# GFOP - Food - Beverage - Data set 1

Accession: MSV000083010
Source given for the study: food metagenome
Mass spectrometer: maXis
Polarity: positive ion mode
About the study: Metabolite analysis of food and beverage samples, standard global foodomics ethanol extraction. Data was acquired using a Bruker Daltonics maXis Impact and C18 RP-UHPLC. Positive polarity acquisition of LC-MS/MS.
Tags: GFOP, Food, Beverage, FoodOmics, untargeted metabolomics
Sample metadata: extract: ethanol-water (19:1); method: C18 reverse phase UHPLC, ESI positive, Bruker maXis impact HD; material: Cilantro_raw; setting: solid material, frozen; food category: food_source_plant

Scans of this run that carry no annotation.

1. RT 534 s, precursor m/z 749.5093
148.997: 100
150.001: 4
167.006: 10
184.073: 30
465.247: 5
467.252: 9
468.252: 5
469.271: 6
485.263: 5
575.510: 11
576.510: 5
598.497: 4
599.503: 4
601.517: 20
602.516: 13
603.525: 4
619.455: 4
620.475: 18
621.488: 15
622.488: 7
623.503: 44
624.453: 3
624.506: 19
625.504: 7
641.514: 5
745.476: 4
746.480: 32
747.492: 26
749.505: 65

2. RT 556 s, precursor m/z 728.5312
95.086: 4
109.101: 4
135.116: 5
149.132: 4
183.042: 10
184.074: 3
263.236: 7
265.253: 6
337.274: 6
339.288: 8
599.501: 18
600.503: 8
601.519: 100
602.522: 36
603.524: 9

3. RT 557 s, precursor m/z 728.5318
95.084: 3
109.102: 3
121.102: 4
123.116: 3
135.115: 3
148.996: 4
183.041: 6
184.075: 4
263.235: 6
265.251: 5
337.274: 7
339.289: 6
599.500: 17
600.504: 6
601.518: 100
602.522: 33
603.526: 10

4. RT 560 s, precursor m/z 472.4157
372.364: 10
373.356: 3
469.545: 11
472.416: 100

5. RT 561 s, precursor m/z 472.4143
372.363: 18
373.370: 5
469.546: 7
472.415: 100

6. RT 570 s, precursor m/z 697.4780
81.070: 5
95.085: 3
109.102: 4
123.116: 3
183.042: 7
239.237: 7
261.224: 3
263.237: 6
313.272: 6
337.276: 4
573.489: 22
574.494: 8
575.504: 100
576.507: 17
599.510: 8
600.506: 5

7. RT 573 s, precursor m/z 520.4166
107.050: 1
130.049: 2
131.046: 2
270.310: 1
372.359: 5
373.366: 3
476.442: 2
520.416: 100

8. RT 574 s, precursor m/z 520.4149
372.361: 7
520.416: 100

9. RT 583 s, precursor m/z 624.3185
561.287: 26
562.290: 11
593.278: 4
621.309: 100
622.312: 61

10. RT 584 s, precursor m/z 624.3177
561.287: 23
562.290: 10
593.278: 3
621.308: 100
622.029: 7
622.312: 50

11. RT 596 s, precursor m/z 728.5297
95.086: 4
109.101: 4
121.101: 3
123.117: 3
148.997: 4
149.131: 3
183.042: 7
263.238: 7
265.251: 5
337.274: 6
339.291: 8
599.503: 16
600.505: 7
601.519: 100
602.523: 38
603.527: 9
725.495: 4

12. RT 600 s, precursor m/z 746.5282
109.101: 4
148.997: 100
167.007: 11
183.043: 5
184.072: 50
195.002: 9
263.238: 6
337.273: 4
447.299: 3
465.238: 4
467.254: 14
469.258: 3
571.475: 5
573.489: 3
575.505: 17
576.504: 6
577.516: 8
597.486: 9
599.497: 5
600.504: 3
601.520: 49
602.524: 28
603.526: 8
619.472: 21
620.477: 8
621.484: 12
622.494: 4
623.502: 48
624.506: 16
641.509: 3
737.495: 4
744.465: 3
744.562: 5

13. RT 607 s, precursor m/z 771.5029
124.999: 2
148.998: 2
175.135: 2
183.042: 2
184.073: 44
185.074: 1
186.127: 1
195.004: 5
335.262: 2
339.290: 2
447.290: 2
491.260: 4
493.278: 11
494.279: 3
519.293: 4
520.296: 2
521.322: 2
575.501: 2
577.512: 1
597.484: 2
598.494: 2
599.499: 2
600.507: 2
601.523: 5
602.525: 3
621.426: 2
627.537: 6
628.536: 4
629.548: 6
630.562: 1
645.591: 1
648.590: 3
649.516: 1
679.464: 1
769.475: 5
771.502: 100

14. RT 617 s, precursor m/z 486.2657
95.086: 56
97.029: 44
174.991: 52
181.027: 47
186.966: 41
195.045: 53
237.000: 49
313.269: 56
446.472: 100
483.564: 84

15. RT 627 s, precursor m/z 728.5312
95.086: 4
109.101: 5
148.997: 4
183.041: 9
184.074: 12
263.237: 5
265.252: 7
337.273: 5
339.289: 7
599.502: 17
600.505: 6
601.520: 100
602.523: 38
603.525: 8
725.499: 4

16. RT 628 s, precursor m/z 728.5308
95.086: 4
109.101: 4
135.117: 4
148.997: 4
183.042: 9
184.074: 10
263.237: 6
265.251: 6
337.272: 7
339.289: 9
599.502: 15
600.506: 7
601.519: 100
602.522: 36
603.525: 9
725.500: 4

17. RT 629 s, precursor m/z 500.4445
400.392: 3
402.401: 2
497.562: 2
500.447: 100

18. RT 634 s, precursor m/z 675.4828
123.115: 2
155.009: 2
183.043: 2
239.234: 2
263.243: 2
265.251: 2
307.227: 2
313.276: 6
337.274: 2
363.216: 29
364.219: 4
419.239: 13
420.248: 3
547.440: 2
549.487: 8
550.490: 6
574.490: 3
575.502: 13
576.518: 5
577.520: 5
607.427: 3
675.481: 100

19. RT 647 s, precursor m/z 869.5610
117.092: 3
157.125: 2
166.098: 5
167.088: 2
184.069: 3
195.088: 2
389.253: 4
505.329: 3
533.253: 24
534.256: 7
563.377: 3
575.507: 2
592.271: 26
593.276: 69
594.279: 21
595.283: 7
621.423: 2
679.465: 2
685.611: 3
737.507: 3
869.558: 100

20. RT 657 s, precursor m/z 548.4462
119.082: 3
121.099: 3
123.116: 3
135.115: 3
145.103: 4
173.133: 4
197.131: 3
400.397: 8
458.365: 3
504.478: 10
546.486: 11
548.447: 100

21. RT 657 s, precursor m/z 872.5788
151.095: 2
157.118: 2
184.074: 3
200.123: 3
233.181: 2
417.249: 3
475.267: 2
533.250: 3
533.331: 4
591.370: 3
592.281: 3
593.281: 5
594.283: 2
601.515: 2
627.534: 2
649.421: 2
707.448: 4
708.454: 2
765.502: 4
869.552: 5
870.102: 3
870.568: 7
872.577: 100

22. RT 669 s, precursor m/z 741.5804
95.091: 3
109.102: 5
135.118: 4
147.118: 2
148.997: 10
153.127: 2
161.129: 2
183.043: 6
263.235: 5
265.252: 2
306.278: 3
308.290: 5
313.272: 3
331.190: 6
333.204: 46
334.206: 9
335.252: 4
337.276: 6
465.244: 3
467.259: 3
573.487: 29
574.490: 10
575.506: 11
597.486: 3
599.504: 53
600.509: 17
601.519: 14
602.526: 6
613.518: 9
614.494: 3
614.522: 4
619.467: 2
621.488: 9
738.516: 3
739.564: 14
741.580: 100

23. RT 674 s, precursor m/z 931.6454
99.080: 3
117.091: 6
175.140: 3
184.071: 3
186.123: 5
591.270: 3
592.270: 3
621.419: 3
651.284: 3
737.496: 3
911.630: 3
929.574: 4
931.641: 100

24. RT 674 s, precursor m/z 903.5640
503.246: 9
504.248: 3
521.253: 5
537.251: 13
538.257: 23
539.260: 8
565.245: 24
566.248: 10
581.275: 7
582.278: 3
606.245: 3
607.257: 12
608.258: 5
624.259: 9
625.266: 75
626.269: 33
627.274: 7
885.551: 19
886.558: 13
887.561: 4
901.601: 3
903.564: 100

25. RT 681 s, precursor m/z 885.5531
503.242: 2
531.244: 3
547.238: 11
548.234: 3
549.249: 7
559.243: 3
591.178: 2
591.262: 42
592.260: 13
593.269: 3
606.246: 6
607.256: 35
608.177: 2
608.260: 23
609.205: 2
609.268: 25
610.274: 10
611.271: 3
869.562: 7
870.559: 3
885.555: 100

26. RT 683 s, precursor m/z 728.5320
95.085: 6
109.101: 4
121.100: 3
123.115: 5
133.101: 3
135.117: 5
148.998: 4
149.134: 3
155.011: 3
183.041: 12
201.051: 4
261.223: 5
263.235: 5
265.254: 6
335.257: 4
337.274: 7
339.290: 6
341.304: 6
599.503: 50
600.507: 28
601.519: 100
602.523: 32
603.526: 9
725.496: 4

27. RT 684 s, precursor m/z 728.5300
95.087: 7
109.103: 4
121.101: 4
135.117: 5
148.998: 4
149.132: 4
183.041: 11
261.220: 5
263.238: 7
265.250: 5
335.258: 5
337.274: 7
339.291: 7
341.303: 5
599.504: 54
600.505: 24
601.518: 100
602.522: 39
603.524: 8
725.494: 4

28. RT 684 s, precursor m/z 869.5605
166.100: 1
184.069: 1
591.260: 35
592.264: 16
593.269: 8
594.272: 1
635.203: 2
869.558: 100

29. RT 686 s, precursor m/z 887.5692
531.238: 9
532.243: 3
548.242: 3
549.251: 9
550.251: 4
559.234: 8
591.261: 100
592.264: 43
593.269: 9
607.256: 3
608.264: 18
609.270: 56
610.274: 22
611.277: 5
869.559: 14
870.563: 9
885.553: 4
887.569: 40

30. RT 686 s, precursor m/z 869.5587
591.260: 40
592.263: 16
593.264: 3
869.557: 100

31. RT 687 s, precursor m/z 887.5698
531.239: 9
532.244: 3
548.241: 4
549.250: 8
550.255: 3
559.234: 8
591.261: 100
592.263: 39
593.267: 8
608.262: 18
609.271: 52
610.275: 21
611.277: 4
869.559: 13
870.561: 8
887.568: 35

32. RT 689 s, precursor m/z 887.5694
531.239: 9
532.242: 3
548.242: 3
549.249: 9
550.254: 3
559.234: 8
591.261: 100
592.264: 42
593.267: 8
608.264: 17
609.271: 53
610.274: 20
611.276: 4
869.558: 14
870.561: 8
887.569: 36

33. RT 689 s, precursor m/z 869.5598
591.261: 36
592.265: 14
593.271: 4
869.559: 100

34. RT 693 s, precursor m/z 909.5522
537.226: 14
538.226: 4
555.236: 21
556.247: 4
581.215: 15
587.262: 14
588.265: 8
613.242: 13
614.242: 8
631.256: 100
632.256: 44
633.259: 13
909.551: 98

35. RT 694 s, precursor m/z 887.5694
531.240: 9
548.243: 3
549.250: 9
550.253: 3
559.234: 8
591.261: 100
592.264: 40
593.266: 8
608.264: 18
609.271: 52
610.274: 20
611.277: 4
869.559: 14
870.563: 9
887.569: 41

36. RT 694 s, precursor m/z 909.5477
537.231: 14
538.232: 5
555.242: 15
556.239: 7
581.216: 14
582.218: 5
587.263: 12
588.274: 5
599.229: 4
613.246: 18
614.255: 5
631.253: 100
632.256: 37
633.259: 10
909.551: 89

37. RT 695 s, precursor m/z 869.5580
335.146: 3
591.262: 38
592.267: 18
593.266: 3
869.560: 100

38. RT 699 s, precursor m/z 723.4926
95.085: 3
109.101: 3
121.100: 4
123.117: 3
135.118: 4
148.997: 100
167.007: 6
183.042: 6
239.234: 5
337.275: 3
339.288: 4
443.251: 5
461.263: 3
465.239: 4
467.255: 7
573.490: 18
574.494: 10
575.504: 20
576.501: 6
595.471: 36
596.471: 16
597.485: 35
598.490: 16
599.504: 41
600.508: 12
601.518: 30
602.519: 6
721.477: 48
723.495: 49

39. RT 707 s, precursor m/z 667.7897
654.625: 4
667.787: 100

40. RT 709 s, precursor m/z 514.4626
414.411: 4
415.415: 2
514.463: 100
